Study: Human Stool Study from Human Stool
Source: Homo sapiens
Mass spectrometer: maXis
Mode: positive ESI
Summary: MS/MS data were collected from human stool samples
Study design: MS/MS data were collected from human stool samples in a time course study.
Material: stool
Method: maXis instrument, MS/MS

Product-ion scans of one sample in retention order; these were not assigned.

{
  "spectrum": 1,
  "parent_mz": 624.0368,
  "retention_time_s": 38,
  "mz": [393.970, 413.980, 415.973, 455.987, 475.995, 477.990, 540.005, 541.005, 558.012, 622.030],
  "y": [38, 39, 31, 38, 36, 72, 180, 32, 34, 999]
}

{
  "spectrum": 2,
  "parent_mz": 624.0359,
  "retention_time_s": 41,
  "mz": [393.971, 413.977, 455.988, 475.993, 477.988, 540.005, 558.015, 622.029, 624.029],
  "y": [51, 45, 31, 34, 67, 192, 58, 999, 47]
}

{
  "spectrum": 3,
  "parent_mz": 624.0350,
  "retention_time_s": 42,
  "mz": [393.970, 455.986, 477.991, 540.004, 558.015, 622.030, 624.036],
  "y": [45, 46, 71, 132, 54, 999, 32]
}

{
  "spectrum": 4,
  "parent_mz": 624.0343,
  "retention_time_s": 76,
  "mz": [393.973, 455.986, 475.994, 477.989, 540.007, 558.018, 622.030],
  "y": [47, 39, 39, 82, 154, 56, 999]
}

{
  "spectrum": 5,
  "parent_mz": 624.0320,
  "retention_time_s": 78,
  "mz": [393.973, 415.972, 455.988, 475.992, 477.988, 540.007, 558.017, 622.030, 624.036],
  "y": [42, 32, 30, 38, 55, 164, 42, 999, 34]
}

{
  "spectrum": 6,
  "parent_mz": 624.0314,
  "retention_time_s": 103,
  "mz": [455.988, 475.994, 477.987, 540.006, 558.012, 622.030],
  "y": [31, 34, 90, 126, 59, 999]
}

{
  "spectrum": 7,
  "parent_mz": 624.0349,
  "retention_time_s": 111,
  "mz": [393.971, 455.984, 475.992, 477.988, 540.004, 558.014, 622.029],
  "y": [40, 38, 31, 76, 119, 74, 999]
}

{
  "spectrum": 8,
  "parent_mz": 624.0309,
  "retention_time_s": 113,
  "mz": [393.969, 455.992, 475.992, 477.991, 540.007, 558.014, 622.030, 624.036],
  "y": [61, 49, 35, 63, 194, 58, 999, 48]
}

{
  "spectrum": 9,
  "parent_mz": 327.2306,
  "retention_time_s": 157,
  "mz": [91.009, 121.102, 142.981, 166.981, 205.011, 208.877, 211.884, 212.055, 219.197, 238.881, 243.884, 250.032, 254.202, 255.214, 261.894, 268.038, 275.796, 285.090, 289.044, 313.321, 325.218, 327.230],
  "y": [25, 29, 29, 26, 27, 26, 31, 27, 33, 40, 32, 27, 27, 33, 31, 27, 33, 34, 29, 27, 137, 999]
}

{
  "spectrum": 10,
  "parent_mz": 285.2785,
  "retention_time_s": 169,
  "mz": [115.967, 131.086, 145.101, 161.129, 173.134, 175.111, 176.859, 192.875, 195.115, 197.131, 199.149, 201.121, 202.868, 203.880, 212.885, 215.881, 220.868, 228.890, 233.864, 233.900, 269.218, 283.205],
  "y": [500, 662, 760, 689, 597, 521, 532, 548, 527, 679, 673, 662, 662, 581, 744, 505, 505, 603, 543, 543, 603, 999]
}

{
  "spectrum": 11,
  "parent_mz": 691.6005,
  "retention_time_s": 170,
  "mz": [151.152, 219.094, 277.204, 294.790, 305.246, 311.143, 321.239, 322.247, 323.244, 343.228, 351.249, 361.169, 361.225, 361.261, 365.210, 365.279, 367.223, 373.229, 417.241, 522.522, 645.334, 691.602],
  "y": [59, 56, 55, 52, 74, 73, 948, 151, 61, 81, 69, 73, 69, 58, 90, 57, 54, 73, 52, 71, 59, 999]
}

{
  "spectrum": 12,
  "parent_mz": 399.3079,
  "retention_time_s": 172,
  "mz": [89.861, 92.056, 105.070, 109.100, 111.074, 117.961, 147.112, 160.990, 163.148, 189.117, 191.006, 199.033, 210.100, 234.235, 282.301, 284.818, 287.238, 292.919, 327.985, 333.835, 359.208, 399.308],
  "y": [99, 115, 105, 110, 102, 142, 104, 101, 110, 104, 171, 112, 99, 105, 117, 102, 110, 102, 114, 105, 104, 999]
}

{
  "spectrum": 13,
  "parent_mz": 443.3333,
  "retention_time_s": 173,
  "mz": [105.066, 122.068, 170.991, 173.000, 184.891, 195.051, 200.072, 201.161, 225.997, 236.174, 241.067, 261.093, 295.148, 311.157, 328.226, 360.153, 380.827, 400.247, 422.965, 441.292, 441.320, 443.334],
  "y": [84, 84, 87, 87, 87, 85, 92, 97, 85, 84, 85, 99, 97, 92, 138, 85, 105, 104, 92, 89, 88, 999]
}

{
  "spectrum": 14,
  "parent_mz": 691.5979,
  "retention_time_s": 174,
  "mz": [121.102, 177.109, 190.904, 321.240, 325.215, 343.776, 350.252, 351.245, 351.298, 353.260, 357.168, 365.264, 367.135, 379.157, 393.243, 498.218, 522.521, 556.375, 623.415, 648.665, 689.467, 691.596],
  "y": [76, 87, 93, 749, 73, 72, 73, 125, 78, 73, 76, 81, 77, 72, 71, 91, 131, 82, 78, 72, 86, 999]
}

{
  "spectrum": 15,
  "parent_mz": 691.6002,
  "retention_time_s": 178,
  "mz": [156.074, 164.152, 184.210, 184.888, 221.067, 282.267, 284.875, 321.238, 322.245, 323.754, 342.009, 367.181, 377.216, 387.196, 393.192, 469.098, 521.461, 535.333, 552.501, 553.967, 651.138, 691.599],
  "y": [87, 96, 101, 102, 130, 135, 107, 602, 196, 104, 107, 94, 89, 94, 89, 89, 97, 94, 97, 107, 92, 999]
}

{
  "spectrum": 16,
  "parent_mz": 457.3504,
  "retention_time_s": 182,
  "mz": [111.118, 119.095, 123.114, 132.023, 147.115, 158.965, 184.985, 199.027, 210.997, 216.878, 218.115, 273.931, 291.122, 315.168, 345.226, 390.206, 391.117, 395.165, 415.274, 455.314, 455.355, 457.349],
  "y": [128, 120, 107, 107, 105, 109, 122, 102, 102, 109, 113, 104, 109, 102, 105, 155, 115, 113, 133, 113, 124, 999]
}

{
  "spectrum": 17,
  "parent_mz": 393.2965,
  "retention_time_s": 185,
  "mz": [115.969, 140.997, 141.023, 149.023, 157.012, 158.998, 170.997, 174.988, 181.049, 182.995, 184.984, 191.017, 195.066, 199.004, 199.027, 203.022, 209.088, 213.040, 238.010, 313.174, 331.173, 349.231],
  "y": [121, 123, 128, 999, 120, 349, 188, 327, 142, 125, 224, 139, 148, 163, 152, 180, 148, 154, 157, 249, 173, 134]
}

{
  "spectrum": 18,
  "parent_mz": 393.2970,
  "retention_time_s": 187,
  "mz": [98.974, 116.974, 130.997, 149.023, 153.016, 156.979, 158.994, 167.036, 170.995, 173.010, 174.992, 184.989, 185.009, 189.004, 191.018, 195.066, 199.000, 199.031, 209.085, 217.042, 313.167, 331.181],
  "y": [123, 116, 169, 999, 146, 150, 210, 141, 346, 336, 166, 191, 267, 395, 198, 182, 144, 136, 180, 146, 315, 115]
}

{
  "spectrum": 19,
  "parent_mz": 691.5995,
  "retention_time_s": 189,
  "mz": [140.072, 151.093, 163.173, 171.907, 236.984, 239.275, 284.816, 301.208, 321.239, 321.319, 322.243, 342.174, 366.119, 385.254, 401.142, 414.258, 522.470, 522.529, 579.136, 588.145, 689.477, 691.598],
  "y": [63, 67, 73, 74, 73, 61, 107, 57, 896, 58, 296, 57, 65, 61, 58, 64, 90, 75, 61, 63, 70, 999]
}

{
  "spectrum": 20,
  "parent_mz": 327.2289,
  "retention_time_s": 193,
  "mz": [124.088, 165.110, 192.873, 199.024, 210.883, 212.880, 215.889, 216.896, 220.870, 222.860, 228.892, 230.878, 232.856, 233.901, 235.893, 238.882, 243.889, 244.883, 261.893, 263.888, 323.758, 327.227],
  "y": [208, 219, 212, 182, 270, 229, 210, 165, 286, 180, 212, 188, 186, 286, 178, 202, 343, 188, 233, 172, 180, 999]
}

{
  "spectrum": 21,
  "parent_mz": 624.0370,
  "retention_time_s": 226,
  "mz": [331.953, 475.993, 477.985, 540.006, 558.014, 622.028, 624.031],
  "y": [42, 67, 67, 132, 45, 999, 39]
}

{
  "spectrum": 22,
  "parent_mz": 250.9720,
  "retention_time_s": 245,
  "mz": [49.992, 65.081, 111.968, 113.963, 115.959, 116.962, 117.956, 131.970, 132.913, 133.970, 134.976, 151.977, 152.947, 167.917, 168.022, 189.191, 191.126, 197.882, 197.924, 218.941, 227.047, 231.910],
  "y": [51, 47, 56, 87, 999, 92, 52, 79, 69, 226, 54, 108, 51, 127, 59, 52, 48, 47, 67, 51, 47, 72]
}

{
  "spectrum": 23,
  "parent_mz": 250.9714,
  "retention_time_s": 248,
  "mz": [99.986, 113.963, 115.959, 120.964, 130.968, 131.975, 133.969, 137.965, 139.022, 156.889, 165.010, 166.019, 166.947, 173.985, 183.900, 188.966, 189.927, 190.882, 195.868, 205.937, 226.869, 227.960],
  "y": [52, 176, 999, 53, 50, 90, 306, 81, 53, 73, 55, 74, 56, 50, 62, 56, 60, 62, 50, 62, 56, 63]
}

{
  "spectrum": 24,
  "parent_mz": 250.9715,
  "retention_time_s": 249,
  "mz": [94.947, 97.975, 99.046, 99.984, 111.971, 113.963, 115.959, 116.961, 117.958, 131.976, 133.970, 138.964, 140.955, 156.981, 161.115, 173.003, 175.910, 184.928, 188.967, 200.877, 203.023, 229.937],
  "y": [67, 57, 56, 55, 63, 238, 999, 128, 89, 53, 323, 63, 57, 50, 51, 52, 55, 51, 56, 55, 52, 51]
}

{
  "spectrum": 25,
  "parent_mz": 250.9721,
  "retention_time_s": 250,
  "mz": [87.988, 97.994, 101.987, 113.963, 115.959, 116.959, 117.997, 124.909, 126.985, 133.969, 135.089, 135.862, 147.078, 152.946, 155.978, 167.915, 174.899, 179.074, 181.942, 200.927, 206.919, 228.971],
  "y": [39, 59, 38, 123, 999, 57, 40, 46, 38, 262, 59, 45, 44, 43, 51, 54, 39, 42, 46, 50, 47, 45]
}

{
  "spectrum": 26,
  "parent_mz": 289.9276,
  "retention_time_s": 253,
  "mz": [113.965, 115.959, 133.969, 144.914, 156.884, 158.002, 162.874, 172.861, 174.900, 176.976, 180.888, 189.880, 190.872, 191.869, 208.880, 213.934, 226.179, 226.893, 227.954, 230.894, 248.902, 266.001],
  "y": [321, 999, 443, 129, 144, 136, 175, 182, 228, 127, 166, 122, 419, 161, 271, 122, 115, 247, 149, 134, 117, 122]
}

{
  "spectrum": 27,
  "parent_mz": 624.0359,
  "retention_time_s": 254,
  "mz": [393.966, 413.975, 415.970, 455.989, 475.994, 477.988, 540.007, 558.012, 622.030, 624.031],
  "y": [38, 31, 32, 42, 34, 55, 160, 57, 999, 30]
}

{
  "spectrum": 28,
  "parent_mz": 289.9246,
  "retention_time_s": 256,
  "mz": [113.964, 115.959, 118.965, 131.972, 133.968, 134.968, 141.958, 151.981, 152.947, 156.865, 156.893, 157.897, 172.860, 174.899, 180.892, 190.868, 208.759, 209.890, 226.898, 232.886, 253.093, 255.925],
  "y": [263, 999, 66, 96, 257, 99, 72, 96, 67, 103, 95, 78, 71, 68, 120, 128, 75, 79, 82, 87, 71, 84]
}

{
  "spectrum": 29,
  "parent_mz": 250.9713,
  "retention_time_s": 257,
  "mz": [97.992, 115.959, 116.960, 117.960, 124.081, 131.093, 131.977, 133.970, 137.958, 165.072, 166.052, 167.919, 170.957, 185.930, 191.935, 193.889, 203.956, 205.937, 206.965, 208.890, 209.173, 241.926],
  "y": [55, 999, 102, 93, 48, 50, 58, 279, 70, 44, 53, 71, 80, 62, 54, 46, 49, 45, 49, 47, 55, 47]
}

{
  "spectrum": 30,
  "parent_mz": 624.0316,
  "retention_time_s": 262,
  "mz": [393.971, 455.988, 477.992, 540.004, 558.014, 622.030],
  "y": [39, 30, 50, 143, 57, 999]
}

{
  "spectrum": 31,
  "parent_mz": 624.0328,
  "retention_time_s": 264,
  "mz": [393.973, 413.971, 415.971, 455.990, 477.990, 540.006, 541.009, 558.015, 622.030],
  "y": [54, 34, 33, 40, 84, 160, 34, 34, 999]
}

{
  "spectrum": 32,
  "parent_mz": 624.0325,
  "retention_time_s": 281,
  "mz": [331.954, 393.970, 413.978, 415.969, 455.987, 475.992, 477.988, 540.004, 558.015, 622.028, 624.031],
  "y": [42, 53, 34, 32, 35, 32, 52, 147, 55, 999, 30]
}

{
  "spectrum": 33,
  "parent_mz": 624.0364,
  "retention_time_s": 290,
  "mz": [393.968, 415.973, 455.987, 475.993, 477.990, 540.006, 558.010, 622.029, 624.035],
  "y": [39, 40, 37, 37, 83, 127, 81, 999, 32]
}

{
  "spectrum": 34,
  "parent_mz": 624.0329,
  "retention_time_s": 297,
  "mz": [393.967, 415.969, 455.987, 475.992, 477.990, 540.005, 558.016, 622.028],
  "y": [41, 30, 42, 41, 79, 129, 69, 999]
}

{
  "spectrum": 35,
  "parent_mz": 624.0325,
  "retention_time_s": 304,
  "mz": [393.968, 415.969, 455.987, 475.992, 477.986, 540.006, 558.014, 622.029, 624.030],
  "y": [42, 31, 31, 37, 79, 132, 67, 999, 34]
}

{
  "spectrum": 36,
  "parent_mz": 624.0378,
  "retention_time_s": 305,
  "mz": [393.973, 475.992, 477.987, 540.004, 558.015, 622.029],
  "y": [46, 70, 86, 134, 55, 999]
}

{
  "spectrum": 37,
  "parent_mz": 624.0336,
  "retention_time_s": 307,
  "mz": [393.973, 413.977, 415.973, 477.987, 540.006, 541.004, 558.018, 622.029],
  "y": [44, 38, 31, 53, 114, 33, 41, 999]
}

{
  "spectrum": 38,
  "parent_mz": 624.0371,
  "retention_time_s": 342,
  "mz": [331.954, 393.971, 413.976, 455.985, 475.997, 477.990, 540.006, 558.015, 622.029, 624.033],
  "y": [38, 57, 32, 62, 49, 66, 184, 59, 999, 45]
}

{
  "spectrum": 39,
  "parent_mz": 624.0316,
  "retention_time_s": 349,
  "mz": [289.941, 351.959, 415.970, 475.994, 477.990, 540.006, 541.010, 558.015, 622.029],
  "y": [35, 35, 36, 38, 67, 177, 34, 54, 999]
}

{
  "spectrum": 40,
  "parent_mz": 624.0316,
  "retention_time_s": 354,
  "mz": [331.955, 393.972, 475.990, 477.989, 540.004, 558.013, 622.030],
  "y": [30, 38, 37, 56, 166, 61, 999]
}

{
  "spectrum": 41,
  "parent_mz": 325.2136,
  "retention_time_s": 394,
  "mz": [112.013, 119.082, 123.120, 139.107, 145.013, 147.030, 149.025, 155.040, 156.979, 162.995, 169.089, 171.009, 209.245, 210.880, 222.879, 233.897, 239.130, 261.885, 263.046, 312.680, 323.202, 325.213],
  "y": [114, 124, 114, 114, 137, 120, 215, 131, 137, 126, 118, 112, 124, 185, 116, 181, 120, 166, 116, 114, 145, 999]
}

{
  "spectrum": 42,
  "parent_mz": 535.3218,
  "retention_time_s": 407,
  "mz": [170.054, 190.009, 197.971, 228.908, 240.978, 254.930, 268.948, 271.108, 293.950, 300.976, 322.981, 327.178, 341.149, 344.981, 373.046, 389.298, 397.083, 401.145, 403.142, 438.088, 463.238, 535.324],
  "y": [188, 85, 92, 82, 95, 82, 99, 86, 82, 89, 101, 95, 83, 82, 89, 99, 152, 91, 93, 93, 92, 999]
}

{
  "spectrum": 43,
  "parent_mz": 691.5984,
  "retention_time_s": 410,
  "mz": [109.105, 114.977, 117.093, 225.074, 266.280, 271.256, 305.245, 320.284, 321.240, 321.286, 322.244, 327.227, 343.098, 351.248, 352.261, 353.260, 358.743, 398.066, 523.596, 541.828, 574.019, 691.597],
  "y": [51, 52, 49, 48, 67, 54, 65, 61, 999, 47, 95, 47, 56, 78, 59, 49, 50, 47, 51, 55, 48, 818]
}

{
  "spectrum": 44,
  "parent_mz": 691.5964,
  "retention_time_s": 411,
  "mz": [124.013, 151.080, 254.876, 257.230, 275.957, 318.131, 321.240, 322.244, 351.243, 361.228, 365.140, 373.225, 373.269, 388.287, 403.350, 479.235, 480.101, 515.012, 522.521, 523.508, 647.510, 691.599],
  "y": [65, 97, 57, 57, 67, 60, 918, 179, 123, 76, 59, 63, 68, 63, 57, 65, 56, 60, 87, 59, 61, 999]
}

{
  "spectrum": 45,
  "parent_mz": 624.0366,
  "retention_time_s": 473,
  "mz": [393.969, 475.990, 477.990, 540.006, 558.013, 622.030, 624.031],
  "y": [32, 31, 58, 150, 55, 999, 43]
}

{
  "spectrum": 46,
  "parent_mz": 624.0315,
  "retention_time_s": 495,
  "mz": [475.993, 477.987, 540.004, 541.013, 558.015, 622.029],
  "y": [63, 54, 122, 31, 41, 999]
}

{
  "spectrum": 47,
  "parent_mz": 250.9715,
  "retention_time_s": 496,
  "mz": [53.016, 91.056, 97.969, 97.991, 113.963, 115.959, 116.958, 117.965, 117.991, 123.935, 132.972, 133.970, 162.982, 167.914, 172.867, 185.923, 186.932, 188.979, 190.871, 204.918, 226.891, 248.823],
  "y": [48, 48, 50, 97, 89, 999, 119, 124, 54, 50, 47, 246, 47, 75, 48, 141, 47, 55, 47, 47, 50, 50]
}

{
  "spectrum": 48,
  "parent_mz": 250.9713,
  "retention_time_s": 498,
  "mz": [97.990, 99.990, 111.966, 113.967, 114.962, 115.960, 116.959, 117.959, 132.043, 133.836, 133.970, 136.932, 137.965, 154.998, 173.925, 177.913, 182.888, 185.928, 203.885, 207.879, 230.891, 249.174],
  "y": [119, 59, 70, 84, 53, 999, 132, 68, 56, 62, 312, 63, 49, 54, 55, 68, 56, 73, 62, 51, 53, 56]
}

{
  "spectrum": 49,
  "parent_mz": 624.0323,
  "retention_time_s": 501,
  "mz": [393.966, 475.992, 477.988, 540.006, 558.017, 622.029, 624.036],
  "y": [38, 39, 61, 155, 46, 999, 49]
}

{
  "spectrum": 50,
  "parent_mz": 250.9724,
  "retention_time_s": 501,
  "mz": [97.961, 113.963, 115.960, 115.992, 116.959, 119.960, 121.042, 133.101, 133.969, 150.939, 159.921, 170.912, 170.970, 175.918, 185.927, 186.934, 197.915, 203.936, 205.940, 206.951, 226.953, 234.974],
  "y": [79, 138, 999, 82, 77, 81, 72, 84, 266, 75, 74, 72, 87, 82, 138, 95, 118, 136, 76, 86, 129, 77]
}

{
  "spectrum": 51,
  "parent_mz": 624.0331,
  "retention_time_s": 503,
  "mz": [393.969, 415.972, 455.985, 475.993, 477.987, 540.006, 541.011, 558.018, 622.029],
  "y": [38, 30, 39, 45, 80, 193, 33, 60, 999]
}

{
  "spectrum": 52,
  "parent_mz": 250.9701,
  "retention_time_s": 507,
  "mz": [95.084, 97.990, 113.960, 114.972, 115.960, 116.961, 117.994, 121.136, 133.970, 134.970, 148.977, 152.835, 152.944, 154.019, 170.960, 172.867, 177.912, 186.928, 188.871, 191.943, 196.929, 226.980],
  "y": [69, 76, 170, 64, 999, 86, 67, 66, 282, 97, 67, 81, 64, 82, 70, 66, 110, 93, 80, 72, 63, 64]
}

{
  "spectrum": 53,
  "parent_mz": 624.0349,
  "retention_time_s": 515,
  "mz": [393.970, 455.985, 475.990, 477.985, 540.006, 558.015, 622.029, 624.038],
  "y": [44, 38, 50, 55, 151, 72, 999, 34]
}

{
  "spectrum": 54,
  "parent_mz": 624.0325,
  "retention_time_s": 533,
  "mz": [393.968, 415.970, 455.987, 475.992, 477.988, 540.004, 558.014, 622.029],
  "y": [41, 35, 31, 36, 72, 135, 63, 999]
}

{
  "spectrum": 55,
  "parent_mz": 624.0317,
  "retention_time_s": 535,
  "mz": [475.992, 477.989, 540.005, 558.017, 622.030, 624.034],
  "y": [34, 87, 170, 37, 999, 32]
}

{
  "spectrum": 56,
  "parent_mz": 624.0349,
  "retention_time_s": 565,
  "mz": [393.967, 413.973, 415.971, 476.001, 477.987, 540.005, 558.016, 622.030],
  "y": [39, 35, 35, 35, 78, 167, 62, 999]
}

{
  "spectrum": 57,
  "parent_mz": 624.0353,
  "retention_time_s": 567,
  "mz": [331.954, 393.970, 455.986, 475.993, 477.990, 540.005, 558.019, 622.029, 624.031],
  "y": [33, 40, 37, 41, 49, 115, 53, 999, 47]
}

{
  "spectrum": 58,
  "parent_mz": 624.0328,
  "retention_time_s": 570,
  "mz": [455.988, 475.994, 477.992, 540.004, 558.021, 622.029, 622.112],
  "y": [31, 35, 51, 122, 31, 999, 37]
}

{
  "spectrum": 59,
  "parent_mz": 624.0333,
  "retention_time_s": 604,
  "mz": [393.966, 413.973, 455.985, 475.992, 477.989, 540.005, 558.013, 622.028, 624.034],
  "y": [76, 32, 57, 49, 47, 128, 51, 999, 41]
}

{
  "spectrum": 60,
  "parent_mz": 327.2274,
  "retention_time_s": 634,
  "mz": [93.016, 95.082, 109.101, 120.974, 121.110, 135.117, 154.997, 156.980, 187.124, 191.060, 208.205, 209.889, 214.010, 230.857, 240.944, 245.875, 253.912, 259.018, 290.230, 294.066, 325.212, 327.230],
  "y": [96, 104, 120, 95, 125, 100, 93, 98, 136, 98, 96, 100, 104, 98, 120, 112, 126, 100, 106, 104, 572, 999]
}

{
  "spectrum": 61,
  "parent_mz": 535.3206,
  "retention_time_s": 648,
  "mz": [153.027, 157.829, 167.047, 177.024, 199.097, 212.906, 228.102, 233.074, 281.189, 282.107, 283.176, 285.946, 330.975, 353.948, 358.201, 409.183, 454.125, 491.302, 518.474, 519.325, 532.393, 535.324],
  "y": [91, 118, 85, 95, 107, 91, 98, 124, 95, 102, 92, 96, 87, 98, 89, 100, 88, 92, 88, 93, 194, 999]
}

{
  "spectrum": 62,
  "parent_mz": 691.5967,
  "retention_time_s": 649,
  "mz": [164.093, 167.145, 185.012, 227.131, 245.224, 284.821, 289.090, 297.241, 321.184, 321.238, 322.243, 334.812, 341.237, 342.229, 351.256, 353.686, 397.240, 507.350, 528.059, 554.013, 669.880, 691.598],
  "y": [59, 63, 62, 61, 55, 63, 52, 62, 55, 698, 109, 57, 57, 67, 110, 61, 65, 58, 58, 64, 54, 999]
}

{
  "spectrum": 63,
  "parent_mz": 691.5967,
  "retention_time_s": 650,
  "mz": [95.088, 192.045, 225.122, 273.026, 301.133, 311.255, 321.178, 321.237, 322.244, 324.358, 351.256, 359.003, 361.163, 361.244, 363.171, 363.286, 437.190, 490.910, 491.131, 529.819, 689.540, 691.599],
  "y": [71, 70, 58, 59, 59, 72, 63, 782, 331, 59, 165, 64, 63, 67, 68, 67, 61, 58, 59, 73, 75, 999]
}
